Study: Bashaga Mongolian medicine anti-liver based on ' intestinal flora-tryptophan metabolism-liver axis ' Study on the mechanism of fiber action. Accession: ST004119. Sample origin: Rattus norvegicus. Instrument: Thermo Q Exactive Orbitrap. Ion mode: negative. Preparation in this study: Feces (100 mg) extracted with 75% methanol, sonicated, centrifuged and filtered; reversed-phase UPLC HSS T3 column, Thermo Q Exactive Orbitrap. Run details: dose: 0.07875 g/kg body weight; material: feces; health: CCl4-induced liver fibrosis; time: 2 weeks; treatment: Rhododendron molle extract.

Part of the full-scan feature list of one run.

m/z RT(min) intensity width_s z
116.920 10.37 1.8e6 9 -
441.301 10.41 5.4e6 9 1
327.127 10.41 3.9e6 9 1
541.226 10.41 8.0e5 9 -
117.927 10.44 2.4e6 28 -
216.853 10.44 1.0e6 47 -
434.273 10.48 8.2e5 9 1
347.226 10.51 1.1e6 53 -
427.158 10.55 4.2e6 9 1
297.243 10.58 1.1e6 11 1
135.894 10.58 6.3e5 13 -
417.301 10.58 5.7e5 9 -
128.009 10.62 1.4e6 15 -
391.322 10.65 9.0e6 8 1
491.247 10.65 1.6e6 8 1
437.327 10.65 6.2e5 8 -
353.142 10.69 2.5e6 8 1
114.933 10.69 9.8e5 49 -
132.922 10.69 9.3e5 32 -
135.894 10.69 7.0e5 11 -
163.111 10.69 6.6e5 6 -
118.926 10.69 5.5e5 23 -
339.211 10.69 5.5e5 8 -
339.233 10.72 7.6e7 6 1
426.301 10.76 5.5e5 6 -
403.158 10.80 3.9e6 13 1
136.890 10.83 3.6e6 17 -
365.236 10.83 6.5e5 26 1
341.142 10.87 9.4e6 9 1
128.009 10.87 1.9e6 17 -
392.317 10.87 8.7e5 9 1
426.120 10.87 5.6e5 6 -
411.221 10.90 6.7e5 13 1
481.299 10.90 6.1e5 17 1
116.920 10.94 4.9e6 71 -
429.173 10.94 2.4e6 6 1
379.158 10.97 4.9e7 9 1
116.927 10.97 3.8e7 53 -
117.927 10.97 4.3e6 34 1
377.164 10.97 2.4e6 9 1
464.135 10.97 2.0e6 9 1
113.925 10.97 1.8e6 41 -
114.933 10.97 1.6e6 19 -
117.918 10.97 1.3e6 45 -
112.984 10.97 1.1e6 43 -
517.262 10.97 1.0e6 9 -
118.926 10.97 8.6e5 13 -
383.316 10.97 6.6e5 9 1
466.308 10.97 5.5e5 197 -
248.960 10.97 5.5e5 11 -
134.893 11.01 2.0e7 47 -
136.890 11.01 5.5e6 15 -
116.920 11.01 4.9e6 9 -
135.894 11.01 1.9e6 24 -
128.009 11.01 1.8e6 21 -
431.316 11.01 1.7e6 7 1
455.211 11.01 8.5e5 6 -
549.364 11.01 5.6e5 9 -
475.343 11.05 1.1e6 9 1
575.268 11.05 7.9e5 9 1
433.332 11.08 5.5e5 6 -
429.173 11.23 6.2e5 11 1
405.174 11.30 1.3e6 7 1
567.463 11.30 8.2e5 7 1
136.890 11.44 4.7e6 9 -
312.836 11.44 9.0e5 51 1
201.905 11.44 7.2e5 51 -
200.858 11.48 2.1e6 30 -
445.332 11.55 3.2e6 8 1
128.009 11.58 2.1e6 38 -
113.925 11.58 1.5e6 19 -
545.257 11.58 1.1e6 8 1
405.174 11.58 8.4e5 8 1
431.189 11.62 2.0e6 8 1
132.899 11.62 1.5e6 32 -
132.867 11.62 8.1e5 28 -
379.158 11.62 7.8e5 6 -
627.208 11.62 7.6e5 8 -
527.283 11.62 6.8e5 8 -
539.304 11.62 6.2e5 11 1
134.893 11.65 3.0e7 11 1
355.158 11.65 7.8e6 8 1
135.894 11.65 3.4e6 8 1
440.136 11.65 1.6e6 8 1
234.819 11.65 6.9e5 45 -
117.918 11.69 1.5e6 30 -
114.933 11.69 7.9e5 47 -
419.353 11.76 3.3e6 9 1
134.893 11.86 1.8e7 15 -
381.174 11.86 1.0e7 8 1
136.890 11.86 5.8e6 21 -
113.925 11.86 2.2e6 30 -
135.894 11.86 2.0e6 26 -
466.151 11.86 1.5e6 8 1
100.932 11.94 7.8e6 83 -
116.920 11.94 6.0e6 25 -
132.922 11.94 2.2e6 75 -
117.918 11.94 1.5e6 19 -
101.932 11.94 1.1e6 81 -
165.018 11.94 9.4e5 28 1
309.174 12.11 2.4e6 17 1
459.348 12.11 1.0e6 9 1
511.310 12.11 6.6e5 9 1
341.270 12.26 8.2e5 9 1
113.925 12.40 8.4e5 11 -
532.925 12.47 5.8e5 17 1
105.959 12.54 1.7e6 32 -
135.970 12.65 5.3e6 43 1
136.890 12.76 1.6e6 19 -
113.925 12.83 1.4e6 30 -
128.009 12.86 8.5e5 17 -
136.890 12.90 2.5e6 9 -
